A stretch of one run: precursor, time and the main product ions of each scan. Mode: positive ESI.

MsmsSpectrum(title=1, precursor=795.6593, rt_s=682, Mz=[184.072, 238.252, 299.258, 362.301, 398.327, 409.270, 409.329, 410.331, 538.516, 793.552], relInt=[22, 9, 31, 15, 13, 6, 100, 29, 14, 10])

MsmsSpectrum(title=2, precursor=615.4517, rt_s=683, Mz=[199.022, 317.208, 335.218, 336.223, 337.235, 339.247, 595.427, 596.439, 613.441, 615.460], relInt=[6, 9, 31, 7, 13, 5, 9, 5, 15, 100])

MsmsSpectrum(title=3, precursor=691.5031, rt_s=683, Mz=[269.131, 339.285, 353.230, 354.232, 355.256, 409.255, 410.259, 689.359, 689.496, 691.509], relInt=[3, 3, 22, 6, 3, 40, 6, 3, 13, 100])

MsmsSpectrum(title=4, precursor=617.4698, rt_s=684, Mz=[199.019, 335.218, 336.219, 337.232, 393.969, 475.992, 540.006, 558.016, 615.460, 617.471], relInt=[8, 25, 8, 10, 12, 11, 43, 12, 36, 100])

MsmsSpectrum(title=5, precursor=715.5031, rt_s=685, Mz=[304.262, 333.241, 357.238, 375.245, 417.261, 418.253, 435.270, 436.280, 713.488, 715.509], relInt=[6, 20, 10, 10, 13, 4, 100, 37, 10, 64])

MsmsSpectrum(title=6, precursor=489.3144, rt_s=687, Mz=[107.083, 109.100, 121.096, 135.118, 147.118, 287.277, 429.295, 430.304, 487.366, 489.319], relInt=[6, 8, 6, 8, 7, 7, 42, 6, 5, 100])

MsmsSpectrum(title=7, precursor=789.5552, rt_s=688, Mz=[184.072, 185.077, 219.172, 357.281, 358.283, 397.271, 415.281, 433.289, 786.610, 789.565], relInt=[18, 1, 1, 1, 2, 3, 5, 1, 1, 100])

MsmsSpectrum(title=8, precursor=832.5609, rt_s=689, Mz=[262.254, 280.263, 313.273, 314.277, 360.231, 404.315, 422.327, 654.488, 672.492, 673.501], relInt=[27, 19, 100, 24, 21, 6, 24, 10, 27, 12])

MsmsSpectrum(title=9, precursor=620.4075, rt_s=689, Mz=[331.952, 393.971, 413.977, 415.972, 455.988, 475.993, 477.989, 540.006, 541.006, 558.016], relInt=[11, 21, 13, 17, 19, 22, 41, 100, 10, 34])

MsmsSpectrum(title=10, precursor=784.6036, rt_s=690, Mz=[104.110, 184.073, 185.079, 275.205, 339.267, 357.240, 357.278, 358.283, 359.281], relInt=[2, 100, 4, 2, 7, 4, 55, 12, 2])

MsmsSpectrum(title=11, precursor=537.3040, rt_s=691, Mz=[123.082, 131.078, 179.071, 256.267, 282.272, 283.273, 284.296, 311.301, 381.191], relInt=[42, 46, 63, 42, 100, 96, 58, 59, 41])

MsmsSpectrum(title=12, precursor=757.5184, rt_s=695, Mz=[97.027, 121.099, 135.116, 145.099, 149.131, 159.117, 175.148, 184.073, 261.222, 335.256], relInt=[8, 8, 13, 8, 9, 8, 8, 100, 10, 29])

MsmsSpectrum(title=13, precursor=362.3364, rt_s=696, Mz=[98.060, 105.070, 109.098, 121.100, 135.079, 154.123, 166.122, 182.153, 306.282, 362.341], relInt=[5, 6, 6, 5, 7, 9, 6, 8, 10, 100])

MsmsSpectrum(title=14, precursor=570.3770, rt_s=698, Mz=[182.049, 183.050, 184.045, 194.050, 196.065, 250.111, 502.316, 514.318, 515.315, 570.382], relInt=[100, 12, 5, 18, 25, 40, 17, 22, 8, 23])

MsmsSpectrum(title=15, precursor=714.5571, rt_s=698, Mz=[149.128, 175.146, 201.164, 215.179, 229.199, 318.208, 339.267, 357.278, 414.298, 415.301], relInt=[15, 20, 27, 27, 19, 21, 34, 36, 100, 28])

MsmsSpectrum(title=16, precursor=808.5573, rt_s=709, Mz=[184.073, 238.254, 256.263, 313.272, 314.277, 336.226, 380.319, 398.322, 630.488, 648.493], relInt=[100, 26, 11, 65, 19, 11, 8, 18, 11, 24])

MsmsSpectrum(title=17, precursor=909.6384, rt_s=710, Mz=[123.045, 169.121, 305.976, 621.310], relInt=[60, 73, 100, 68])

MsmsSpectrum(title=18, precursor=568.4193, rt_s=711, Mz=[119.083, 133.099, 145.100, 157.100, 159.116, 173.132, 183.116, 197.131, 209.131, 211.148], relInt=[70, 68, 100, 75, 66, 59, 62, 67, 60, 66])

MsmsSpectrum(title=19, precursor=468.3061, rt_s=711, Mz=[159.118, 216.066, 228.066, 229.063, 246.077, 338.172, 450.299, 451.300, 452.309, 468.311], relInt=[4, 8, 5, 4, 14, 4, 100, 25, 5, 48])

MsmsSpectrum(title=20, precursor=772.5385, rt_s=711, Mz=[142.082, 184.076, 313.272, 314.276, 362.304, 363.308, 364.311, 380.314, 769.496, 772.546], relInt=[6, 9, 23, 6, 100, 34, 3, 3, 3, 8])

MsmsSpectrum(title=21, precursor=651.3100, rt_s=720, Mz=[549.280, 559.269, 560.273, 577.279, 587.264, 588.268, 619.292, 620.292, 621.291, 651.316], relInt=[12, 100, 25, 7, 29, 8, 56, 23, 9, 34])

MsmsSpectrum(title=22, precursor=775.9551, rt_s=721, Mz=[149.130, 307.226, 313.271, 335.260, 362.303, 363.308, 382.161, 469.282, 470.282, 772.500], relInt=[37, 72, 39, 88, 100, 66, 44, 78, 50, 76])

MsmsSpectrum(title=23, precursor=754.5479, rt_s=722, Mz=[181.082, 184.072, 185.076, 197.078, 307.226, 313.267, 679.537, 751.535, 752.569, 754.554], relInt=[10, 71, 8, 9, 7, 8, 7, 10, 7, 100])

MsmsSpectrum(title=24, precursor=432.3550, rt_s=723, Mz=[151.075, 152.082, 163.111, 164.079, 165.091, 176.081, 189.091, 191.105, 192.110, 205.122], relInt=[16, 9, 5, 28, 5, 7, 18, 100, 9, 4])

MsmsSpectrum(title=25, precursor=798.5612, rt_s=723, Mz=[142.088, 184.072, 337.280, 339.289, 362.305, 363.306, 364.314, 460.291, 538.519, 539.517], relInt=[14, 27, 10, 27, 100, 24, 11, 10, 53, 12])

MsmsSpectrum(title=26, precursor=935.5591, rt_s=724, Mz=[135.118, 227.114, 491.255, 519.314, 657.341, 681.356, 682.355, 769.484, 770.496, 935.571], relInt=[4, 3, 4, 5, 8, 9, 6, 48, 17, 100])

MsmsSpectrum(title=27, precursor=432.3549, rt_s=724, Mz=[135.078, 151.075, 152.080, 164.082, 165.087, 189.092, 191.105, 192.109, 203.107, 205.123], relInt=[6, 29, 15, 23, 5, 17, 100, 14, 4, 5])

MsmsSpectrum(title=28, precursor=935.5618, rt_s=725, Mz=[335.255, 423.274, 657.348, 681.353, 769.396, 769.482, 770.490, 935.567], relInt=[5, 3, 5, 7, 4, 32, 17, 100])

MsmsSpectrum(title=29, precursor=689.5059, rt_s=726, Mz=[123.044, 263.237, 279.232, 575.507, 576.504, 686.438, 687.382, 687.458, 687.506, 689.516], relInt=[3, 4, 3, 8, 5, 7, 3, 3, 3, 100])

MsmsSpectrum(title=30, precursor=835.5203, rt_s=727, Mz=[109.098, 184.073, 239.235, 313.276, 337.274, 339.290, 575.389, 575.503, 576.503, 833.628], relInt=[7, 8, 13, 7, 6, 5, 5, 100, 32, 16])

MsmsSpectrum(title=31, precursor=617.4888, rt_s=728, Mz=[335.217, 339.250, 413.985, 455.989, 457.991, 475.992, 477.985, 540.010, 558.013, 561.284], relInt=[77, 36, 20, 38, 21, 32, 34, 100, 49, 24])

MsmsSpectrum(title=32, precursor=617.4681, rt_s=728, Mz=[335.220, 339.248, 393.976, 455.986, 475.989, 477.987, 540.004, 558.017, 561.283, 617.475], relInt=[29, 17, 9, 8, 14, 11, 25, 14, 9, 100])

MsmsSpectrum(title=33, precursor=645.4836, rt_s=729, Mz=[93.070, 161.129, 205.197, 321.086, 337.181, 378.159, 520.408, 642.502, 643.458, 645.491], relInt=[4, 3, 3, 3, 4, 3, 4, 4, 6, 100])

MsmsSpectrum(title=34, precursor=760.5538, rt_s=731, Mz=[184.072, 185.078, 277.178, 299.259, 300.264, 364.323, 365.324, 482.283, 760.559], relInt=[100, 9, 3, 14, 4, 14, 3, 2, 2])

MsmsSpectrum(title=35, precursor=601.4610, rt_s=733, Mz=[123.043, 177.054, 558.024, 599.471, 601.465], relInt=[3, 2, 3, 3, 100])

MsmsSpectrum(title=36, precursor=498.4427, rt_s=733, Mz=[196.207, 197.209, 208.205, 209.209, 226.213, 227.221], relInt=[23, 4, 100, 15, 11, 2])

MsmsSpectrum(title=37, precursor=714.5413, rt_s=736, Mz=[233.226, 250.252, 262.252, 263.255, 272.256, 280.263, 516.479, 517.482, 534.486, 535.488], relInt=[5, 10, 100, 20, 9, 14, 11, 6, 11, 4])

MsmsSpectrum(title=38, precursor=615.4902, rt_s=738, Mz=[135.114, 149.135, 182.048, 259.205, 261.221, 335.259, 337.274, 544.324, 545.332, 615.494], relInt=[24, 28, 100, 26, 37, 30, 56, 25, 25, 96])

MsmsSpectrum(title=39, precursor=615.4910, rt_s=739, Mz=[182.048, 194.047, 196.065, 250.111, 544.328, 556.333, 557.333, 612.394, 613.394, 615.498], relInt=[100, 16, 20, 22, 21, 20, 16, 21, 17, 25])

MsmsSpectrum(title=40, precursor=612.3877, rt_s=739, Mz=[182.048, 183.051, 194.049, 196.065, 250.111, 544.331, 545.335, 556.328, 557.334, 612.395], relInt=[100, 12, 13, 27, 28, 34, 13, 29, 13, 42])

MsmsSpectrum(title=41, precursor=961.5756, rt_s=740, Mz=[336.264, 337.274, 347.098, 681.340, 682.355, 683.359, 684.371, 736.546, 799.527, 961.589], relInt=[1, 1, 2, 7, 2, 6, 5, 2, 3, 100])

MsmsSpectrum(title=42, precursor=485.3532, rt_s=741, Mz=[95.088, 149.136, 228.233, 229.237, 255.231, 256.255, 283.262, 284.259, 483.382, 485.359], relInt=[5, 5, 22, 7, 13, 8, 11, 5, 7, 100])

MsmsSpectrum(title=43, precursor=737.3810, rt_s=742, Mz=[304.256, 318.055, 342.279, 343.281, 346.087, 347.089, 627.462, 705.365, 706.369, 707.370], relInt=[9, 22, 100, 26, 17, 10, 9, 30, 18, 12])

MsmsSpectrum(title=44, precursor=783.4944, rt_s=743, Mz=[97.063, 184.072, 185.043, 185.077, 362.304, 505.277, 506.280, 519.291, 520.299, 783.501], relInt=[3, 100, 3, 3, 4, 11, 3, 11, 4, 73])

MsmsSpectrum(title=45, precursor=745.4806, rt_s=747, Mz=[184.072, 185.074, 275.240, 491.258, 492.265, 495.303, 550.517, 617.448, 743.500, 745.486], relInt=[37, 7, 6, 33, 11, 11, 12, 9, 6, 100])

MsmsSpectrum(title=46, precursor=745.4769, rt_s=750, Mz=[137.059, 184.073, 264.272, 311.259, 491.264, 492.260, 495.291, 496.294, 575.496, 745.483], relInt=[3, 27, 3, 5, 30, 8, 12, 4, 3, 100])

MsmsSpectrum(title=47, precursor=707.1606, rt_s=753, Mz=[134.979, 184.071, 300.056, 355.066, 357.063, 358.062, 595.474, 596.487, 597.482, 707.171], relInt=[9, 21, 9, 12, 13, 10, 12, 12, 11, 100])

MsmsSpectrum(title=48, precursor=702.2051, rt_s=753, Mz=[167.054, 184.073, 223.063, 285.010, 299.061, 355.068, 356.070, 359.029, 371.098, 429.092], relInt=[20, 29, 50, 36, 46, 100, 21, 54, 21, 19])

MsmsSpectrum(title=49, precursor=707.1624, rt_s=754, Mz=[184.074, 223.064, 285.010, 299.060, 301.059, 355.070, 356.069, 357.067, 595.471, 707.171], relInt=[4, 6, 5, 6, 5, 5, 4, 8, 4, 100])

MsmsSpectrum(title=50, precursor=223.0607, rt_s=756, Mz=[96.936, 132.957, 138.958, 169.033, 177.957, 187.966, 190.997, 207.034, 208.029, 209.012], relInt=[51, 52, 25, 40, 41, 38, 62, 47, 24, 100])

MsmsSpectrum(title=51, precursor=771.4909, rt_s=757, Mz=[184.073, 301.253, 313.277, 364.318, 493.277, 494.279, 519.297, 769.488, 769.543, 771.500], relInt=[12, 5, 11, 12, 22, 10, 11, 4, 3, 100])

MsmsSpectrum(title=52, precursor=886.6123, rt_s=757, Mz=[323.268, 341.283, 357.278, 358.285, 494.325, 495.333, 496.335, 850.598, 884.605, 886.607], relInt=[5, 8, 21, 6, 100, 26, 5, 7, 35, 7])

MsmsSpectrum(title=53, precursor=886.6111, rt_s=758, Mz=[323.272, 341.283, 357.276, 358.280, 494.327, 495.329, 496.325, 850.600, 884.608, 886.613], relInt=[5, 11, 23, 5, 100, 37, 6, 5, 34, 7])

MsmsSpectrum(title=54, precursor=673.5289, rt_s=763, Mz=[145.101, 149.132, 215.180, 245.154, 309.255, 310.260, 337.251, 338.256, 355.262, 356.267], relInt=[9, 7, 11, 18, 45, 10, 37, 10, 100, 24])

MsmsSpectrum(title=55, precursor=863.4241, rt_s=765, Mz=[264.268, 265.269, 285.022, 341.302, 342.307, 520.504, 521.519, 695.520, 696.518, 697.539], relInt=[30, 10, 7, 12, 8, 10, 8, 100, 45, 24])

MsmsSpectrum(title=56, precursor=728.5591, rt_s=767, Mz=[184.072, 264.270, 272.258, 276.268, 277.268, 368.319, 530.488, 617.451, 685.433, 686.424], relInt=[16, 15, 17, 100, 25, 18, 23, 14, 31, 21])

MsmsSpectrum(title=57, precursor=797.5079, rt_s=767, Mz=[184.070, 261.220, 335.258, 336.260, 497.311, 519.291, 520.296, 794.564, 795.555, 797.515], relInt=[1, 1, 2, 2, 2, 32, 8, 1, 1, 100])

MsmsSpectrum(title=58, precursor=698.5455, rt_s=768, Mz=[250.253, 262.253, 263.257, 264.258, 280.263, 401.267, 500.475, 518.495, 519.497, 680.554], relInt=[6, 100, 20, 4, 19, 15, 5, 7, 3, 3])

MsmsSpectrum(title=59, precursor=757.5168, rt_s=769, Mz=[107.086, 109.100, 135.116, 147.115, 149.132, 184.072, 261.221, 335.256, 336.267, 369.240], relInt=[17, 17, 23, 15, 28, 100, 30, 34, 14, 23])

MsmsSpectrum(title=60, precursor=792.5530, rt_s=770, Mz=[135.113, 243.210, 259.205, 261.222, 335.257, 336.262, 337.269, 519.300, 595.476, 613.478], relInt=[7, 7, 7, 21, 100, 24, 11, 19, 8, 5])

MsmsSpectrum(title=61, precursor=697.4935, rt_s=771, Mz=[250.253, 262.253, 263.254, 280.260, 401.265, 417.257, 500.482, 518.497, 695.536, 697.502], relInt=[5, 100, 18, 12, 40, 6, 9, 9, 6, 31])

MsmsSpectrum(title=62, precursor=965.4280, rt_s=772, Mz=[519.299, 520.295, 797.520, 798.519, 799.479, 799.526], relInt=[11, 3, 100, 31, 5, 17])

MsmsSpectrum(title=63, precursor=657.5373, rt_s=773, Mz=[135.116, 149.133, 201.159, 215.179, 247.239, 249.186, 261.185, 283.264, 357.278, 358.279], relInt=[10, 9, 7, 11, 7, 8, 11, 8, 100, 29])

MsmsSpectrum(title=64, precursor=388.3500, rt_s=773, Mz=[91.051, 105.069, 107.071, 108.078, 121.097, 122.094, 123.100, 161.097], relInt=[9, 10, 41, 13, 7, 100, 14, 8])

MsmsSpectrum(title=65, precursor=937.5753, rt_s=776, Mz=[161.138, 519.291, 659.360, 660.365, 681.344, 682.335, 775.524, 776.536, 797.534, 937.586], relInt=[1, 2, 8, 2, 4, 1, 2, 1, 2, 100])

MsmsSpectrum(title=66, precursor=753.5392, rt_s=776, Mz=[147.114, 184.074, 261.221, 313.274, 314.275, 335.260, 336.269, 345.162, 573.486, 753.547], relInt=[9, 14, 27, 100, 25, 51, 8, 14, 11, 9])

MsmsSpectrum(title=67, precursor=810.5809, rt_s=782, Mz=[135.114, 184.073, 215.173, 236.091, 265.256, 321.264, 328.148, 339.268, 492.312, 493.315], relInt=[9, 100, 6, 9, 6, 11, 5, 29, 92, 18])

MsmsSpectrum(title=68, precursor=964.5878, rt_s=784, Mz=[611.374, 681.327, 681.360, 682.352, 685.369, 801.579, 964.601], relInt=[6, 7, 13, 7, 13, 6, 100])

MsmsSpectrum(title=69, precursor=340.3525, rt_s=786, Mz=[93.069, 95.085, 100.073, 114.091, 121.101, 135.115, 149.130, 153.127, 338.349, 340.357], relInt=[12, 13, 10, 17, 13, 15, 8, 11, 9, 100])

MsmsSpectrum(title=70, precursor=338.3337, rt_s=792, Mz=[95.082, 97.062, 97.096, 105.067, 121.098, 128.105, 133.100, 149.130, 158.150, 177.162], relInt=[35, 42, 37, 77, 100, 64, 37, 56, 33, 41])

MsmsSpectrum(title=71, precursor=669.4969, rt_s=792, Mz=[119.082, 123.080, 133.101, 177.083, 197.077, 368.303, 401.272, 495.490, 609.495, 669.506], relInt=[5, 7, 6, 5, 5, 4, 5, 5, 4, 100])

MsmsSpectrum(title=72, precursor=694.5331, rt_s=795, Mz=[158.081, 201.165, 215.177, 243.178, 321.259, 323.264, 339.263, 357.282, 414.298, 415.305], relInt=[36, 24, 41, 21, 26, 25, 41, 55, 100, 29])

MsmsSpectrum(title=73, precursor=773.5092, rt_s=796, Mz=[127.036, 184.072, 321.169, 413.186, 431.206, 495.290, 496.298, 519.288, 771.565, 773.519], relInt=[5, 5, 5, 6, 5, 18, 8, 12, 5, 100])

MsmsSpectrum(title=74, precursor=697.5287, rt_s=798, Mz=[133.101, 319.225, 323.255, 397.270, 401.263, 414.297, 415.248, 416.243, 695.478, 697.535], relInt=[4, 3, 15, 10, 6, 4, 9, 4, 7, 100])

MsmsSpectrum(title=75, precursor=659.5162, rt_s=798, Mz=[133.097, 323.256, 357.280, 358.282, 359.256, 360.260, 495.267, 551.333, 607.375, 657.517], relInt=[9, 11, 24, 8, 100, 24, 25, 14, 11, 12])

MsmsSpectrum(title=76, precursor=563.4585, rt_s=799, Mz=[93.070, 95.084, 121.099, 135.115, 147.117, 215.181, 233.191, 307.226, 313.273, 314.276], relInt=[18, 15, 15, 32, 12, 35, 48, 51, 100, 24])

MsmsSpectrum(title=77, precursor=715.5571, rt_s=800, Mz=[135.115, 149.131, 163.146, 195.138, 323.271, 341.283, 357.279, 358.282, 359.295, 416.317], relInt=[20, 32, 21, 21, 26, 24, 100, 30, 86, 51])

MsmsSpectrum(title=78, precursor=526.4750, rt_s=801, Mz=[205.121, 209.072, 211.090, 219.210, 224.238, 225.244, 236.236, 237.239, 238.241, 254.245], relInt=[3, 3, 3, 3, 36, 3, 100, 23, 4, 24])

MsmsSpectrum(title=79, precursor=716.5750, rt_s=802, Mz=[149.132, 158.080, 177.163, 227.176, 323.273, 324.277, 341.282, 342.285, 416.315, 417.322], relInt=[8, 15, 9, 10, 40, 8, 67, 16, 100, 34])

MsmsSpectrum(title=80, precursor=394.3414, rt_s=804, Mz=[96.090, 134.096, 168.992, 231.135, 322.260, 323.257, 335.150, 394.347], relInt=[3, 21, 4, 3, 8, 10, 3, 100])

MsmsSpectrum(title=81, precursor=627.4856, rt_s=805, Mz=[145.060, 147.115, 237.220, 238.223, 266.246, 294.241, 381.284, 542.010, 624.035, 625.046], relInt=[26, 14, 38, 11, 14, 17, 10, 11, 100, 19])

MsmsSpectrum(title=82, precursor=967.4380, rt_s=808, Mz=[113.059, 121.103, 519.293, 521.298, 799.535, 800.535, 801.528, 802.554], relInt=[4, 4, 8, 10, 100, 41, 12, 4])

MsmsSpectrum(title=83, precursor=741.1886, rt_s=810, Mz=[149.043, 167.054, 225.042, 239.094, 299.060, 300.062, 344.978, 355.070, 359.027, 415.039], relInt=[17, 40, 26, 32, 100, 19, 17, 17, 53, 21])

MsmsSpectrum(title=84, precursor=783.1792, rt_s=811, Mz=[184.073, 185.078, 299.063, 302.059, 357.067, 358.075, 362.023, 781.187, 783.186], relInt=[85, 3, 3, 2, 6, 4, 2, 100, 61])

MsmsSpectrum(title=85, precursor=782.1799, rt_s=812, Mz=[184.073, 299.062, 300.064, 301.060, 355.069, 356.072, 357.069, 358.064, 361.026, 782.188], relInt=[79, 8, 7, 7, 10, 10, 16, 7, 8, 100])

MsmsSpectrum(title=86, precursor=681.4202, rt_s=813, Mz=[481.207, 495.264, 513.242, 514.240, 537.286, 538.279, 569.305, 570.304, 591.356, 625.366], relInt=[39, 25, 100, 33, 50, 26, 71, 38, 31, 36])

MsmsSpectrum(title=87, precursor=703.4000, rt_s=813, Mz=[483.225, 497.277, 501.235, 645.373, 646.372, 671.384, 672.392, 689.397, 690.392, 701.528], relInt=[12, 26, 11, 29, 15, 100, 32, 22, 13, 12])

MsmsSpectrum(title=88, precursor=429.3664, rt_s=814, Mz=[149.094, 163.112, 165.090, 166.093, 175.113, 177.092, 191.105, 201.127, 205.122, 219.137], relInt=[9, 12, 100, 10, 19, 21, 29, 10, 30, 9])

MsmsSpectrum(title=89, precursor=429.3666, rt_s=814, Mz=[149.096, 163.111, 165.091, 166.092, 175.111, 177.090, 191.106, 205.122, 219.137, 429.367], relInt=[13, 17, 100, 12, 8, 28, 27, 23, 13, 9])

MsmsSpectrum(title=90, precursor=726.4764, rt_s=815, Mz=[496.266, 513.245, 552.326, 569.301, 625.372, 647.420, 663.411, 681.437, 685.434, 686.436], relInt=[17, 12, 12, 14, 26, 10, 8, 16, 100, 55])

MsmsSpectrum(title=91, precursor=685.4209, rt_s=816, Mz=[134.979, 169.022, 482.230, 514.236, 536.296, 537.268, 573.487, 575.497, 591.360, 683.556], relInt=[89, 58, 49, 83, 53, 49, 100, 73, 54, 67])

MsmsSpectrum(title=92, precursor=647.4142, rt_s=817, Mz=[257.228, 423.177, 479.187, 479.239, 480.234, 535.301, 536.306, 591.355, 592.367, 647.421], relInt=[3, 10, 3, 20, 5, 13, 5, 8, 3, 100])

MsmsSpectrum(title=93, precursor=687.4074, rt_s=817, Mz=[108.086, 252.157, 414.300, 573.477, 575.488, 576.506, 685.361, 685.434, 685.563, 687.417], relInt=[2, 2, 2, 2, 4, 3, 2, 34, 5, 100])

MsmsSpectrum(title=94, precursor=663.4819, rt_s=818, Mz=[439.204, 440.208, 495.267, 496.270, 551.329, 552.328, 591.358, 607.383, 608.389, 663.491], relInt=[39, 15, 100, 16, 44, 14, 13, 15, 14, 78])

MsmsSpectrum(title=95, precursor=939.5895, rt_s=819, Mz=[179.110, 239.232, 337.274, 338.285, 659.358, 683.355, 684.369, 777.557, 936.826, 939.600], relInt=[2, 2, 2, 2, 8, 5, 3, 3, 1, 100])

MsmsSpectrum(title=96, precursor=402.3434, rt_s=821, Mz=[136.050, 137.058, 138.065, 149.054, 150.065, 163.074, 177.090, 178.098, 191.110, 402.348], relInt=[35, 100, 32, 6, 19, 11, 88, 16, 12, 25])

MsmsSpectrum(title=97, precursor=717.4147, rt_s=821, Mz=[402.292, 481.244, 497.284, 514.248, 669.401, 670.415, 671.412, 702.401, 703.404, 715.525], relInt=[17, 9, 21, 13, 75, 47, 17, 100, 31, 12])

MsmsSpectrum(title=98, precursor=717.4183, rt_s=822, Mz=[402.285, 481.248, 497.276, 669.402, 670.408, 671.406, 687.415, 702.399, 703.401, 717.428], relInt=[14, 13, 20, 79, 49, 14, 13, 100, 39, 11])

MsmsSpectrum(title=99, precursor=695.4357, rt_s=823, Mz=[423.175, 453.180, 479.231, 509.244, 535.299, 536.301, 591.360, 592.362, 647.424, 648.422], relInt=[11, 11, 41, 14, 100, 30, 69, 31, 56, 19])

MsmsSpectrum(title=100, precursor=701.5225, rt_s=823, Mz=[323.255, 401.264, 402.265, 403.272, 417.260, 641.508, 642.524, 671.374, 699.513, 701.532], relInt=[7, 100, 25, 8, 10, 15, 8, 6, 10, 86])

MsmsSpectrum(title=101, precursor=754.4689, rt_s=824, Mz=[527.257, 528.254, 583.317, 584.319, 591.366, 639.376, 640.386, 647.423, 695.443, 696.435], relInt=[61, 16, 72, 23, 26, 100, 41, 18, 71, 17])

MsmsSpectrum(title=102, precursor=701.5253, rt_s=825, Mz=[125.020, 323.254, 401.266, 402.269, 403.273, 699.525, 701.533], relInt=[4, 7, 100, 24, 5, 2, 74])

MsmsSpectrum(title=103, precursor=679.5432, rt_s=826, Mz=[95.048, 107.047, 113.058, 187.148, 219.212, 283.243, 301.252, 302.254, 319.262, 320.269], relInt=[16, 9, 42, 9, 20, 13, 100, 21, 29, 9])

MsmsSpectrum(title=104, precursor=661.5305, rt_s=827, Mz=[383.138, 439.205, 495.264, 496.269, 551.328, 552.341, 576.457, 607.392, 608.398, 646.472], relInt=[8, 43, 100, 23, 44, 7, 13, 27, 6, 5])

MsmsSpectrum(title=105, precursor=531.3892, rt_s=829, Mz=[164.083, 165.059, 165.091, 166.094, 205.121, 262.253, 265.105, 430.378, 431.383, 531.383], relInt=[21, 9, 100, 17, 13, 9, 22, 45, 16, 6])

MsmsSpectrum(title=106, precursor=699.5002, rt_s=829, Mz=[125.021, 321.241, 322.243, 323.253, 401.264, 402.269, 403.271, 415.244, 641.513, 697.506], relInt=[5, 16, 7, 5, 100, 26, 2, 6, 3, 5])

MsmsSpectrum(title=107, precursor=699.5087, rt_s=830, Mz=[121.101, 125.018, 299.228, 321.240, 322.240, 401.265, 402.268, 403.269, 597.480, 699.517], relInt=[3, 4, 3, 44, 6, 100, 24, 3, 5, 73])

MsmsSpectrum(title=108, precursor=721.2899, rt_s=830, Mz=[439.200, 495.262, 551.333, 552.344, 553.383, 554.391, 607.386, 663.437, 670.402, 703.413], relInt=[12, 55, 57, 20, 100, 31, 33, 17, 15, 14])

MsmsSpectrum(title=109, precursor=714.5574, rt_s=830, Mz=[211.144, 229.160, 297.258, 304.195, 339.269, 414.300, 415.304, 481.253, 669.410, 702.403], relInt=[9, 12, 9, 11, 38, 100, 41, 9, 18, 20])

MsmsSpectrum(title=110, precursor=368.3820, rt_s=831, Mz=[100.114, 113.059, 119.082, 237.109, 256.257, 285.293, 312.325, 368.387], relInt=[5, 7, 5, 8, 8, 7, 25, 100])

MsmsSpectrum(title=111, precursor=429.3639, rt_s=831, Mz=[149.096, 159.120, 163.109, 165.059, 165.090, 167.070, 175.113, 177.086, 191.105, 205.121], relInt=[22, 9, 15, 10, 100, 12, 17, 23, 26, 12])

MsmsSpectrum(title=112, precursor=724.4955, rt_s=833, Mz=[495.265, 549.312, 551.325, 605.377, 606.380, 607.383, 661.438, 662.444, 679.446, 685.433], relInt=[61, 79, 65, 100, 34, 44, 87, 42, 34, 72])

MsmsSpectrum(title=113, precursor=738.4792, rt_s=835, Mz=[439.198, 495.265, 511.260, 512.256, 567.321, 568.326, 623.384, 624.391, 679.451, 680.450], relInt=[24, 28, 79, 24, 100, 31, 89, 40, 43, 22])

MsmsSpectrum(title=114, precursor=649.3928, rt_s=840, Mz=[307.114, 331.112, 363.171, 387.169, 481.216, 537.276, 538.281, 593.339, 594.347, 649.402], relInt=[21, 26, 37, 100, 33, 88, 27, 42, 25, 27])

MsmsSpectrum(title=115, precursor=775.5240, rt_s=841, Mz=[239.239, 301.255, 313.277, 401.267, 402.269, 497.302, 498.303, 519.242, 519.284, 775.532], relInt=[3, 4, 3, 10, 4, 15, 5, 3, 10, 100])

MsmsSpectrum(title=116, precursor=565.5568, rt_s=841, Mz=[121.099, 123.117, 281.297, 282.277, 283.288, 299.307, 309.329, 310.310, 311.311, 327.336], relInt=[5, 6, 23, 100, 13, 29, 6, 67, 23, 12])

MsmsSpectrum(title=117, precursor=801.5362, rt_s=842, Mz=[123.043, 263.238, 337.269, 377.140, 521.231, 521.307, 522.312, 621.481, 799.459, 801.545], relInt=[3, 3, 6, 2, 2, 34, 14, 4, 3, 100])

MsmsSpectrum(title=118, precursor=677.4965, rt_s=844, Mz=[301.252, 435.281, 436.275, 437.187, 493.251, 549.314, 590.471, 591.479, 605.371, 661.434], relInt=[28, 86, 27, 31, 31, 26, 100, 37, 40, 38])

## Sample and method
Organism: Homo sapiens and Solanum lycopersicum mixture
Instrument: maXis
Extract: 70/30 methanol/water, SPE Oasis HLB
Material: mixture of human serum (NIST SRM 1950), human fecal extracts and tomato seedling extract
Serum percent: 0
Title: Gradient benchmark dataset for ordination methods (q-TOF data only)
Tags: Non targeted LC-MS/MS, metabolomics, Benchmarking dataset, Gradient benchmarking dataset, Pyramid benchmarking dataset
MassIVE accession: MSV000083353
